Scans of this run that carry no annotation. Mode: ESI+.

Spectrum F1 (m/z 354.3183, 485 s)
184.0733	100.0
208.2046	74.6
352.3948	50.0
209.2092	26.3
131.0898	19.6
117.0756	14.9
185.0784	10.1
124.9986	9.5
107.0534	8.8
101.0406	7.8
208.1679	7.2
149.0969	6.7
97.0477	5.8
331.3074	5.6
129.0723	5.3
295.2868	5.3
111.0638	5.3
104.1061	5.2
133.0594	5.0
136.0824	4.9
200.1169	4.9
118.0850	4.8
157.1009	4.6
161.0983	4.6
217.1895	4.6
261.1594	4.5
115.0586	4.4
95.0835	4.3
270.2789	4.3
98.1115	4.2
288.2772	4.1
296.2816	4.1
219.1768	4.0
112.0754	3.9
336.3171	3.9

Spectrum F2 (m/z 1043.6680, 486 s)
1043.6631	100.0
1041.6411	71.9
883.5566	41.0
957.5870	33.8
955.5774	33.6
785.4727	33.1
629.3611	31.5
615.3547	31.2
795.4791	29.0
865.5469	28.5
995.6119	27.5
884.5796	27.1
741.4495	26.8
731.4387	25.1
613.3604	24.5
958.5961	24.5
713.4150	23.6
881.5632	23.2
733.4503	23.1
899.5731	21.9
755.4520	20.1
671.3910	19.9
953.5605	19.8
447.2381	19.7
641.3604	19.7
517.2873	19.5
631.4161	18.8
771.4720	18.8
573.3367	18.7
773.4891	18.7
699.4206	18.6
657.3822	18.5
699.4526	18.3
813.4892	18.3
697.4377	18.3
887.5671	18.2

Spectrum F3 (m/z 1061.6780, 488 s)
1061.6753	100.0
973.5872	69.6
974.5914	37.2
813.4769	17.1
901.5648	15.9
975.5933	12.9
1059.6626	12.1
843.5593	10.0
755.4694	9.8
333.2039	9.7
587.3530	8.5
629.3670	8.2
741.4530	8.1
827.4894	8.1
814.4812	7.7
335.2182	7.6
641.3671	7.6
939.5835	7.6
902.5665	7.4
683.4465	7.3
699.4438	7.3
1043.6656	6.8
557.3425	6.7
1027.6716	6.6
715.4375	6.6
531.3315	6.4
885.4966	6.4
743.4677	6.3
727.4410	6.2
867.5596	6.2
617.3663	6.1
729.4564	6.1
601.3637	6.0
599.3556	6.0
717.4568	6.0
903.5726	6.0

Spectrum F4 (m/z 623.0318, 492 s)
540.0057	100.0
623.0326	94.1
477.9895	33.8
558.0165	32.9
475.9925	21.9
455.9871	19.3
620.7054	18.9
393.9693	17.2
415.9712	13.3
331.9527	11.2
413.9780	10.5
351.9601	9.7
289.9420	7.7
541.0091	7.6
457.9839	6.8
478.9835	5.3
291.9386	5.0
353.9547	4.9
352.9401	4.3
559.0196	3.8
269.9378	3.4

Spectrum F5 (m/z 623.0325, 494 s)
540.0050	100.0
623.0312	96.6
477.9892	37.0
558.0160	35.0
475.9922	22.6
393.9685	21.6
455.9857	17.8
413.9767	14.6
415.9709	13.6
620.7061	12.9
331.9525	11.1
541.0095	10.3
351.9595	8.2
457.9856	7.3
395.9648	5.8
289.9421	5.6
463.3443	4.6
353.9544	4.4
371.9661	4.2
416.9536	4.2
290.9303	4.1
269.9366	3.9
125.9915	3.8
478.9860	3.8
391.9663	3.7
414.9623	3.7
287.9479	3.6
329.9605	3.6
352.9465	3.6
456.9888	3.5
559.0224	3.4

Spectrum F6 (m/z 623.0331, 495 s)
540.0063	100.0
623.0331	97.8
558.0176	41.6
477.9894	40.7
475.9957	24.4
393.9700	24.1
620.7068	20.4
455.9874	19.3
413.9768	16.5
415.9735	16.5
541.0153	11.5
331.9550	11.4
351.9619	10.4
457.9823	9.0
373.9615	8.6
289.9439	7.6
478.9925	6.3
291.9363	5.5
290.9279	4.8
287.9476	4.8
395.9680	4.8
353.9557	4.7
329.9608	4.5
269.9371	4.4
416.9531	4.2
311.9499	4.1
542.0080	4.1
456.9909	3.9
559.0186	3.9

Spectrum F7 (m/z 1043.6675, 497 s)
1043.6647	100.0
955.5776	35.5
883.5532	28.0
956.5890	23.2
795.4662	20.1
884.5630	18.0
885.5659	14.0
957.6033	13.2
737.4520	13.2
699.4387	12.8
715.4452	11.6
897.5671	11.4
643.3784	10.5
958.5952	10.4
865.5510	10.3
729.4590	10.1
741.4556	9.8
731.4335	9.7
713.4468	9.4
809.4824	9.3
783.4792	9.2
796.4717	9.2
587.3499	9.1
389.2317	9.1
641.3600	9.1
333.2025	9.0
613.3734	8.7
882.5822	8.6
753.4566	8.5
743.4528	8.5
723.4443	8.4
825.5480	8.2
711.4413	8.2
785.4809	8.2
739.4757	8.1
797.4817	8.1

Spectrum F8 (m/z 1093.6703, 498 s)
1093.6683	100.0
921.5594	41.2
577.3323	32.0
922.5554	25.1
633.3654	19.7
575.3544	19.5
615.3531	18.7
589.3337	18.1
661.3575	17.3
749.4455	16.6
449.2471	16.0
559.3223	15.7
645.3636	15.7
477.2483	15.3
561.3395	15.1
447.2309	14.9
805.4669	14.5
603.3526	14.5
617.3652	14.4
393.2265	14.3
659.3689	14.1
461.2475	13.9
703.4522	13.8
405.2264	13.5
249.1071	13.3
631.3492	12.8
587.3512	12.1
265.1362	12.0
293.1337	12.0
489.2417	11.9
365.1576	11.8
619.3452	11.7
643.3425	11.6
806.4781	11.4
787.4614	11.3
578.3347	11.3

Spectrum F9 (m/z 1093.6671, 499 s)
1093.6770	100.0
921.5668	41.3
577.3392	36.4
749.4534	27.6
661.3592	22.9
805.4767	22.1
465.2448	21.7
922.5577	21.7
633.3601	20.2
405.2274	19.5
603.3549	17.6
615.3493	17.6
393.2205	17.5
477.2472	17.3
561.3359	15.8
659.3728	15.0
645.3558	14.4
750.4526	14.4
643.3501	14.3
631.3552	13.9
589.3329	13.8
431.2394	13.3
771.4712	13.1
703.4462	13.0
575.3509	12.8
249.1124	12.6
489.2512	12.5
549.3436	12.4
559.3323	12.1
543.3320	11.8
617.3568	11.8
517.2783	11.7
787.4663	11.7
587.3487	11.5
629.3686	11.4
591.3541	11.2

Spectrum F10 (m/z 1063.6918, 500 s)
1063.6919	100.0
903.5845	19.9
933.5598	12.3
1061.6758	11.9
904.5852	10.7
917.5971	9.1
589.3357	8.7
603.3486	8.2
743.4714	7.4
1029.6879	6.8
975.6044	6.7
729.4563	6.7
889.5662	6.6
715.4468	6.6
617.3614	6.5
587.3550	6.2
615.3468	6.1
901.5707	5.4
571.3320	5.3
601.3359	5.2
901.5983	5.0
773.4536	5.0
731.4591	5.0
627.3519	5.0
918.5970	4.9
405.2227	4.9
905.5851	4.8
333.2013	4.8
590.3370	4.7
976.6060	4.7
755.4653	4.7
419.2406	4.6
629.3658	4.6
447.2390	4.5
757.4892	4.4
902.5932	4.3

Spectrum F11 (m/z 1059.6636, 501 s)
903.5850	100.0
1059.6674	68.1
587.3541	49.7
603.3537	46.8
743.4716	45.1
589.3290	44.9
729.4487	43.8
757.4763	43.7
715.4398	39.4
917.5984	38.5
617.3663	38.2
889.5571	37.0
904.5903	36.9
641.3671	35.9
813.4776	35.7
901.5767	34.5
137.0961	34.2
887.5578	34.0
333.2027	33.6
933.5679	32.3
109.1018	32.3
147.1182	30.5
277.2126	30.4
477.2454	29.7
615.3542	28.4
545.3410	28.0
731.4634	27.8
815.4934	27.8
601.3436	27.1
139.1102	27.1
716.4391	26.8
869.5746	25.8
573.3416	25.3
899.5780	25.1
629.3639	24.9
405.2264	24.8

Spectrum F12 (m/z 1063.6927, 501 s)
1063.6912	100.0
903.5805	25.7
904.5876	17.5
589.3328	14.5
933.5576	11.8
1061.6760	9.9
743.4683	9.2
603.3525	9.0
773.4468	7.9
917.5919	7.5
587.3546	7.4
729.4554	7.1
715.4446	6.8
934.5612	6.8
627.3496	6.5
757.4852	6.5
901.5951	6.5
741.4869	6.2
573.3384	5.6
975.5981	5.6
889.5675	5.3
731.4693	5.2
601.3400	5.2
443.2352	5.1
918.5970	5.0
555.3271	4.8
571.3586	4.7
902.5934	4.7
389.2268	4.7
559.3285	4.6
1029.6866	4.6
739.4598	4.5
905.5881	4.5
615.3511	4.4
613.3578	4.4
813.4815	4.4

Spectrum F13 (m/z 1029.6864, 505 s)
1029.6882	100.0
941.5961	63.8
942.5972	37.4
869.5739	34.3
335.2190	21.4
757.4854	19.0
717.4531	18.4
870.5798	17.2
781.4907	15.9
883.5884	14.0
867.5929	12.9
907.5830	12.5
851.5609	12.3
995.6757	11.6
701.4622	11.6
699.4800	11.4
943.6017	10.9
731.4691	10.4
795.5029	10.4
557.3400	9.8
865.5770	9.7
1011.6823	9.7
843.5649	9.2
758.4871	9.0
884.5939	8.9
769.4837	8.8
683.4457	8.8
1027.6720	8.6
811.5684	8.5
1012.6912	8.1
771.4894	8.0
852.5619	7.9
996.6870	7.8
741.4567	7.8
702.4606	7.7
715.4803	7.4

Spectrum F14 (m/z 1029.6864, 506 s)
1029.6897	100.0
941.6003	56.3
869.5789	28.7
942.6022	27.8
717.4578	23.9
757.4888	23.4
1027.6741	21.3
259.1660	18.9
901.5757	17.3
870.5839	17.1
701.4636	16.7
851.5688	15.9
335.2218	15.5
867.5979	15.0
755.4714	14.7
943.6009	14.3
781.4830	14.1
739.4755	13.8
683.4479	13.7
557.3497	13.5
699.4413	13.2
883.5919	12.5
795.5004	12.5
433.2491	12.4
741.4551	12.2
699.4883	11.7
718.4706	11.2
731.4652	10.8
685.4632	10.7
715.4777	10.7
868.5959	10.1
671.4089	10.1
669.3960	10.0
643.3788	9.8
629.3637	9.7
445.2563	9.7

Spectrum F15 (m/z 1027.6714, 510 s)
1027.6780	100.0
939.5824	60.6
741.4545	53.9
869.5806	50.2
941.6016	49.4
940.5900	44.3
629.3687	42.7
565.6441	38.3
557.3429	33.1
781.4867	30.9
613.3661	30.1
643.3785	29.0
783.5032	28.4
573.3413	28.2
899.5472	28.0
683.4341	27.4
445.2584	26.9
669.4026	26.5
699.4398	26.1
757.4745	25.8
723.4426	25.5
389.2318	25.4
870.5756	25.3
641.3834	25.2
717.4445	24.5
779.4946	23.7
739.4448	23.5
742.4669	23.1
867.5615	22.7
405.2242	22.5
589.3594	22.5
564.6457	22.4
335.2174	22.3
755.4559	22.1
795.5066	22.1
505.2743	22.1

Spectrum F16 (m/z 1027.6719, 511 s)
1027.6705	100.0
536.6121	97.0
939.5797	52.6
741.4594	42.2
629.3671	40.7
941.5927	39.9
537.6116	39.6
589.3384	39.6
683.4389	35.0
335.2178	34.8
869.5815	34.3
669.3996	31.2
940.5830	30.4
630.3751	30.2
333.2022	28.1
641.3632	27.8
565.6396	26.5
755.4681	26.2
942.6038	25.2
781.4845	24.3
870.5803	23.5
613.3760	23.3
573.3396	22.9
853.5029	22.5
715.4357	21.7
723.4473	21.6
557.3416	21.3
851.5588	21.2
739.4527	21.1
779.5058	21.0
899.5394	20.8
571.3351	20.3
627.3730	20.2
742.4673	20.1
867.5569	20.0
531.3304	18.7

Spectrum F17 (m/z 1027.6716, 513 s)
536.6113	100.0
1027.6698	84.1
537.6174	43.0
939.5881	41.3
941.5997	35.6
940.5828	32.2
739.4825	29.3
335.2196	29.3
669.3992	25.6
867.5640	25.6
629.3670	24.8
899.5570	23.2
753.4547	21.4
739.4388	21.1
741.4486	20.9
869.5704	20.0
942.6008	19.9
795.4924	19.8
755.4704	19.6
769.4757	19.1
781.4899	18.1
445.2586	17.8
757.4837	17.5
613.3652	16.9
614.3661	16.6
729.4608	16.4
557.3420	16.1
627.3716	15.9
857.5756	15.9
597.3722	15.7
683.4260	15.7
657.3920	15.5
853.5237	15.4
883.5694	15.4
643.3860	15.3
583.3544	15.1

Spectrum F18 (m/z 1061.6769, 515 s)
1061.6797	100.0
891.5750	74.9
589.3398	70.3
889.5569	65.3
629.3666	57.9
717.4503	56.5
405.2242	51.0
577.3384	49.1
729.4563	46.6
655.3776	43.8
417.2214	43.2
195.0593	42.9
561.3432	42.2
601.3372	42.0
477.2482	41.4
335.2138	40.6
617.3718	40.3
757.4724	38.2
801.4798	37.7
727.4366	36.6
711.4413	35.9
433.2515	34.9
890.5691	34.5
743.4728	34.5
715.4483	34.3
615.3658	32.8
603.3569	32.7
587.3494	32.0
121.1028	31.8
947.6028	31.7
741.4503	31.0
465.2422	30.9
515.2834	30.8
687.4366	30.6
730.4520	29.8
433.2206	29.4

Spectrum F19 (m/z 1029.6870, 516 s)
941.5971	100.0
1029.6863	84.7
942.6009	56.3
853.5099	41.9
854.5123	24.9
755.4634	23.8
335.2180	22.2
943.6078	22.1
739.4790	21.0
795.5095	20.3
923.5878	20.0
781.4876	18.7
901.5665	18.6
907.5936	18.6
871.5963	18.6
769.4911	17.3
741.4581	17.3
757.4857	16.9
333.2022	16.7
1027.6650	16.5
869.5779	15.6
571.3604	15.6
629.3722	15.6
557.3481	15.5
683.4531	15.2
669.3930	14.5
723.4810	14.3
924.5980	14.0
811.5587	13.9
505.2707	13.4
587.3613	13.1
317.2081	12.9
445.2551	12.9
515.3348	12.8
717.4576	12.8
756.4742	12.6

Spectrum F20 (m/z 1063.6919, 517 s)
1063.6895	100.0
1061.6793	36.4
891.5779	23.7
577.3262	20.9
615.3576	20.2
477.2419	20.2
417.2271	20.1
617.3638	19.7
433.2553	19.6
719.4670	19.2
589.3335	17.8
249.1108	17.5
405.2214	16.3
449.2491	16.1
717.4528	15.4
365.2295	15.4
547.3455	15.0
731.4764	14.7
947.6072	14.7
333.2047	14.3
305.1342	14.1
629.3638	14.1
181.0462	13.9
561.3380	13.5
547.3199	12.8
761.4529	12.7
603.3682	12.7
335.2204	12.6
560.3315	12.5
813.5756	12.4
324.1516	12.4
769.4948	12.4
543.3317	12.3
741.4588	12.3
431.2403	12.2
973.5870	12.2

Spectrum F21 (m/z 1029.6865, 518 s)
941.5986	100.0
1029.6866	91.4
942.6019	64.0
853.5085	49.8
781.4853	28.4
854.5133	27.7
923.5893	26.0
629.3686	21.4
943.6108	21.0
335.2182	20.1
907.5907	19.2
755.4760	19.1
795.5016	17.5
869.5693	17.2
924.5870	16.3
757.4804	16.1
683.4429	14.5
783.5031	14.2
739.4797	13.7
811.5627	13.6
769.4843	13.1
782.4899	13.0
333.2011	12.6
685.4564	12.6
557.3464	12.5
669.4014	12.5
835.4955	12.4
317.2096	12.2
617.3715	12.0
779.5112	11.5
740.4825	11.3
599.3615	10.8
796.5089	10.5
723.4727	10.5
505.2767	10.4
901.5676	10.4

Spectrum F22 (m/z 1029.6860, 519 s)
941.5993	100.0
1029.6841	98.8
942.5999	59.1
781.4861	37.7
629.3657	36.1
335.2187	31.5
853.5046	29.9
795.4982	26.6
739.4733	24.9
869.5768	24.8
757.4865	22.0
943.6058	21.9
669.3972	20.8
923.5938	20.3
717.4547	20.1
557.3406	19.8
755.4753	18.9
685.4667	18.8
779.5031	17.6
643.3785	17.2
782.4993	16.9
854.5115	16.8
445.2557	16.3
683.4292	15.4
613.3716	15.3
699.4486	15.3
571.3548	15.2
783.5040	15.1
763.4738	14.9
627.3850	14.6
630.3662	14.6
851.5663	14.4
769.4871	14.1
701.4575	13.2
924.5848	13.2
655.3829	12.8

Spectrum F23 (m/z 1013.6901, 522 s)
925.6017	100.0
1013.6920	90.5
926.6070	69.1
1011.6758	27.7
335.2177	27.3
853.5811	27.0
813.5131	24.6
837.5153	24.3
907.5936	21.6
741.5041	19.5
613.3678	19.1
908.5904	17.8
701.4538	17.3
765.4903	16.6
755.4753	15.1
781.4974	14.3
927.6113	14.2
838.5110	14.1
780.4940	14.0
756.4833	13.0
795.4942	12.6
867.5879	12.4
739.4615	12.3
924.6004	12.1
685.3975	12.0
979.7051	11.8
885.5628	11.7
891.5947	11.6
629.3690	11.3
835.5693	11.2
814.5122	11.1
685.4640	11.0
767.5241	11.0
797.4807	11.0
711.4632	11.0
923.5786	10.8

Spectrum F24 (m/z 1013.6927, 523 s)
925.5992	100.0
1013.6951	96.6
926.6027	52.4
781.4905	33.0
629.3690	29.4
853.5837	25.7
837.5182	25.7
335.2187	24.9
741.4809	24.7
907.5850	22.8
701.4572	22.4
765.4949	20.7
685.4609	20.4
739.4780	19.4
613.3748	18.6
782.4922	18.5
854.5816	18.0
927.6127	17.6
669.3925	17.1
773.4818	16.0
757.4909	15.5
1011.6688	15.3
755.4675	15.2
317.2059	15.1
869.5792	14.8
867.5870	14.7
742.4838	14.6
557.3488	14.3
643.3713	14.1
684.4571	14.1
779.5010	13.8
319.2206	13.7
851.5640	13.7
699.4603	13.1
727.4705	12.6
979.6890	12.6

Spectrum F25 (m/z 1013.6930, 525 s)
1013.6932	100.0
923.5830	69.3
925.6007	59.0
924.5884	50.5
1011.6721	48.3
885.5779	45.3
797.4889	36.2
739.4747	34.8
629.3679	33.1
835.5070	32.3
851.5625	31.0
559.4514	30.6
605.4534	29.6
741.4586	29.4
926.5955	27.1
886.5678	25.2
701.4590	24.3
445.2516	23.6
836.5051	23.0
477.3703	22.7
589.3381	21.6
781.4863	21.6
317.2071	21.5
740.4843	21.3
853.5729	20.9
905.5789	20.5
505.2800	19.7
725.4513	19.3
333.2013	18.8
715.4633	18.5
753.4860	18.3
669.4012	18.3
699.4479	17.8
773.4830	17.8
727.4734	17.6
798.5074	17.5

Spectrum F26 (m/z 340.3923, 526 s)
340.3921	100.0
338.3397	16.9
97.1039	1.4
296.3336	1.4
114.0922	0.9
107.0859	0.9
176.1578	0.8
126.0940	0.8
95.0847	0.7
123.1197	0.7
124.1079	0.7
191.1743	0.7
241.1860	0.6
128.1056	0.6
281.3059	0.6
173.1232	0.6
161.1350	0.5
109.0899	0.5
295.3031	0.5

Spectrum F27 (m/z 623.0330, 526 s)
540.0054	100.0
623.0309	98.8
477.9882	39.6
620.7053	32.8
558.0151	32.3
455.9858	20.4
393.9712	20.4
475.9905	19.2
413.9752	15.6
415.9704	13.5
541.0072	12.4
331.9532	10.9
351.9588	7.3
289.9415	7.0
457.9796	6.5
395.9658	5.4
291.9364	5.1
559.0188	5.1
353.9552	4.7
333.9472	4.2
354.9405	4.2
329.9546	4.1
478.9861	4.1
290.9301	3.7

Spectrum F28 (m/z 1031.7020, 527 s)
1031.7002	100.0
943.6136	91.3
944.6188	53.0
769.4871	32.5
1029.6885	31.6
857.5743	30.9
335.2176	22.4
813.4771	18.5
858.5814	16.8
783.5001	16.5
629.3676	16.5
729.4579	15.7
901.5687	14.8
770.4869	14.1
941.6056	14.0
617.3743	13.7
771.4915	13.7
505.2741	13.7
405.2241	13.2
945.6200	12.5
557.3377	12.4
265.1422	11.6
814.4788	11.5
599.3633	11.4
389.2251	11.2
757.4930	11.2
727.4811	11.1
181.0475	11.1
605.3641	11.1
859.5806	10.6
739.4736	10.5
433.2518	10.4
587.3570	10.3
571.3544	10.3
545.3442	10.2
883.5703	10.1

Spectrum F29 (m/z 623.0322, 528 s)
623.0321	100.0
540.0056	93.2
620.7053	36.9
477.9901	34.9
558.0162	33.4
475.9937	24.9
393.9711	23.2
455.9870	21.0
415.9713	15.7
413.9754	15.0
541.0100	13.0
331.9536	10.4
289.9420	8.7
457.9803	7.0
351.9585	6.5
333.9485	5.3
269.9356	4.5
559.0180	4.5
395.9678	4.1
373.9631	4.0
204.9724	3.8
291.9376	3.8
478.9868	3.8
287.9474	3.7
371.9701	3.3
495.9961	3.3

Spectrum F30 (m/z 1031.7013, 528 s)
1031.6989	100.0
943.6138	97.1
944.6168	58.3
783.5029	22.6
945.6245	21.5
1029.6904	18.8
871.5947	17.1
629.3649	15.9
857.5746	15.6
643.3802	14.8
699.4552	14.5
784.5078	13.5
755.4690	13.3
335.2187	12.9
405.2216	12.0
701.4598	11.6
797.5239	11.5
630.3755	11.5
587.3499	11.4
545.3376	11.3
601.3699	11.2
925.5932	11.1
589.3367	11.0
741.4825	10.9
729.4516	10.9
389.2284	10.8
333.2040	10.7
717.4530	10.5
589.3659	10.4
617.3613	10.1
731.4698	9.8
713.4748	9.7
571.3575	9.6
769.4839	9.6
757.4772	9.4
517.2772	9.2

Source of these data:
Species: Trachymyrmex septentrionalis fungus garden with fungus
Acquired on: maXis
Sample: strain: JKS1884; material: fungus garden; method: C18 reverse phase, ESI positive, maXis Q-TOF; extract: dichloromethane-methanol 2:1
Data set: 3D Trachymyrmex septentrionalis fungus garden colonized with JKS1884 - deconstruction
